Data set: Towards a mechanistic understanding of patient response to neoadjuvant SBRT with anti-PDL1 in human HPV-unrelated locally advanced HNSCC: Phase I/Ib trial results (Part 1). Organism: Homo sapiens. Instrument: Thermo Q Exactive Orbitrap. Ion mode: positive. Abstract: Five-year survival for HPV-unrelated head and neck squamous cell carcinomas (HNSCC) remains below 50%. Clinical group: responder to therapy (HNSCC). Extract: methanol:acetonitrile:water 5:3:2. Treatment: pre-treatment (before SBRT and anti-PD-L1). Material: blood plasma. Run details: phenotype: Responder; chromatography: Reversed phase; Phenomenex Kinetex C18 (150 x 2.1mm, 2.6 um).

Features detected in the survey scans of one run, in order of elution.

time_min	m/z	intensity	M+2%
0.05	217.107	2.2e4	-
0.06	227.022	2.4e4	-
0.09	94.547	2.6e4	-
0.10	288.004	2.3e4	-
0.11	374.098	2.9e4	-
0.11	762.179	2.2e4	-
0.12	269.107	3.1e4	-
0.12	225.185	2.9e4	-
0.12	302.019	2.6e4	-
0.12	190.107	2.5e4	-
0.12	125.024	2.4e4	-
0.12	331.284	3.0e4	-
0.12	121.040	2.5e4	-
0.12	218.139	2.5e4	-
0.12	198.097	2.4e4	-
0.12	95.050	2.3e4	-
0.13	179.092	2.5e4	-
0.13	436.166	2.4e4	-
0.15	241.179	2.6e4	-
0.16	594.158	3.2e4	-
0.17	429.089	2.1e4	-
0.18	216.123	2.7e4	-
0.19	171.065	2.7e4	-
0.19	218.139	2.7e4	-
0.19	126.046	2.5e4	-
0.19	211.133	2.3e4	-
0.19	305.179	2.1e4	-
0.19	69.071	2.5e4	-
0.19	521.137	2.1e4	-
0.20	129.055	2.0e5	-
0.20	179.107	2.8e4	-
0.20	138.995	2.3e4	-
0.20	137.133	2.2e4	-
0.21	208.097	2.5e4	-
0.22	100.048	2.3e4	-
0.22	152.082	2.1e4	-
0.23	165.055	2.3e4	-
0.23	200.201	2.3e4	-
0.24	174.957	2.5e4	-
0.24	214.107	2.3e4	-
0.24	146.030	2.2e4	-
0.25	167.082	3.5e4	-
0.25	411.093	3.1e4	-
0.25	344.014	2.9e4	-
0.25	227.022	2.6e4	-
0.25	595.135	2.5e4	-
0.25	141.102	2.3e4	-
0.25	176.071	1.9e4	-
0.26	129.074	3.1e4	-
0.27	129.055	1.9e5	-
0.27	148.088	2.1e4	-
0.27	174.128	2.5e4	-
0.27	129.139	2.4e4	-
0.27	190.979	2.4e4	-
0.29	159.102	2.5e4	-
0.29	126.046	2.5e4	-
0.29	169.046	2.2e4	-
0.29	125.024	2.1e4	-
0.29	94.547	2.3e4	-
0.29	302.019	2.3e4	-
0.30	130.159	2.8e4	-
0.30	210.061	2.6e4	-
0.30	198.112	2.5e4	-
0.30	111.064	2.3e4	-
0.31	94.066	2.7e4	-
0.31	174.076	2.4e4	-
0.32	359.028	2.4e4	-
0.32	107.086	2.4e4	-
0.32	106.050	2.1e4	-
0.33	595.135	2.3e4	-
0.33	214.107	2.2e4	-
0.33	762.179	2.6e4	-
0.34	193.122	2.6e4	-
0.34	148.097	2.4e4	-
0.35	148.088	2.2e4	-
0.37	197.117	2.7e4	-
0.37	204.967	2.5e4	-
0.37	241.179	2.5e4	-
0.37	150.055	2.5e4	-
0.37	181.988	2.4e4	-
0.37	164.067	2.3e4	-
0.37	119.086	2.0e4	-
0.39	658.224	2.9e4	-
0.39	269.247	2.8e4	-
0.39	146.030	2.7e4	-
0.39	131.061	1.9e4	-
0.40	129.055	2.0e5	-
0.40	185.092	2.0e4	-
0.41	69.071	2.4e4	-
0.41	210.061	2.2e4	-
0.41	83.537	2.6e4	-
0.41	157.050	2.2e4	-
0.42	211.133	2.3e4	-
0.42	115.070	2.3e4	-
0.43	594.158	2.7e4	-
0.44	230.982	2.9e4	-
0.44	121.040	2.4e4	-
0.44	129.979	2.3e4	-
0.45	143.082	2.9e4	-
0.45	94.547	2.8e4	-
0.45	129.102	2.3e4	-
0.45	83.038	2.2e4	-
0.46	658.224	2.7e4	-
0.46	201.148	2.5e4	-
0.46	125.043	2.7e4	-
0.46	190.107	2.5e4	-
0.46	217.107	2.5e4	-
0.46	106.050	2.4e4	-
0.47	138.480	8.2e4	-
0.47	125.530	3.8e4	-
0.47	168.999	3.6e4	-
0.48	144.982	1.6e5	-
0.48	166.991	6.2e4	-
0.48	127.972	4.8e4	-
0.48	140.951	4.5e4	-
0.48	730.244	2.3e4	-
0.49	178.991	1.2e5	-
0.49	125.964	8.8e4	-
0.49	165.983	4.9e4	-
0.49	173.978	4.0e4	-
0.49	191.001	3.7e4	-
0.49	142.967	3.6e4	-
0.49	88.113	2.8e4	-
0.49	118.065	2.5e4	-
0.49	148.097	2.3e4	-
0.49	156.991	2.2e5	-
0.49	115.964	2.0e5	-
0.49	186.981	1.8e5	-
0.49	181.988	1.7e5	-
0.49	154.967	1.3e5	-
0.49	161.970	1.3e5	-
0.49	100.510	1.2e5	-
0.49	141.983	1.2e5	-
0.49	109.522	1.2e5	-
0.49	174.957	1.0e5	-
0.49	112.967	1.0e5	-
0.49	117.960	9.5e4	-
0.49	98.014	9.3e4	-
0.49	116.972	9.1e4	-
0.49	158.986	8.5e4	-
0.49	158.972	8.0e4	-
0.49	140.996	7.8e4	-
0.49	153.993	7.4e4	-
0.49	140.962	7.3e4	-
0.49	133.975	6.6e4	-
0.49	143.959	6.2e4	-
0.49	111.522	5.6e4	-
0.49	303.921	4.8e4	-
0.49	196.993	4.1e4	-
0.49	131.534	4.0e4	-
0.49	176.952	3.9e4	-
0.49	189.959	3.9e4	-
0.49	163.965	3.9e4	-
0.49	113.017	3.6e4	-
0.49	75.101	3.1e4	-
0.49	226.012	3.0e4	-
0.49	113.108	2.5e4	-
0.50	105.111	8.2e4	-
0.51	89.507	2.0e5	-
0.51	174.953	1.5e5	-
0.51	180.990	1.3e5	-
0.51	131.930	7.9e4	-
0.51	97.515	7.6e4	-
0.51	213.983	7.5e4	-
0.51	155.975	7.1e4	-
0.51	99.014	6.6e4	-
0.51	108.518	5.4e4	-
0.51	151.937	5.4e4	-
0.51	196.017	5.1e4	-
0.51	201.991	3.2e4	-
0.51	97.969	3.1e4	-
0.51	142.961	2.8e4	-
0.52	201.972	2.6e4	-
0.53	129.055	1.7e5	-
0.53	200.996	7.1e4	-
0.54	149.940	1.4e5	-
0.54	111.969	1.0e5	-
0.54	152.995	8.7e4	-
0.54	109.023	8.1e4	-
0.54	190.979	7.5e4	-
0.54	138.995	6.6e4	-
0.54	139.963	5.5e4	-
0.54	72.938	4.6e4	-
0.54	78.000	4.0e4	-
0.56	99.045	2.0e5	-
0.56	133.968	1.3e5	-
0.56	283.993	2.6e5	-
0.56	193.002	2.5e5	-
0.56	149.016	2.4e5	-
0.56	142.052	2.4e5	-
0.56	143.004	2.3e5	-
0.56	195.061	2.2e5	-
0.56	86.993	2.0e5	-
0.56	84.038	2.0e5	-
0.56	286.026	2.0e5	-
0.56	260.977	1.9e5	-
0.56	194.059	1.8e5	-
0.56	270.964	1.6e5	-
0.56	247.948	1.6e5	-
0.56	177.024	1.5e5	-
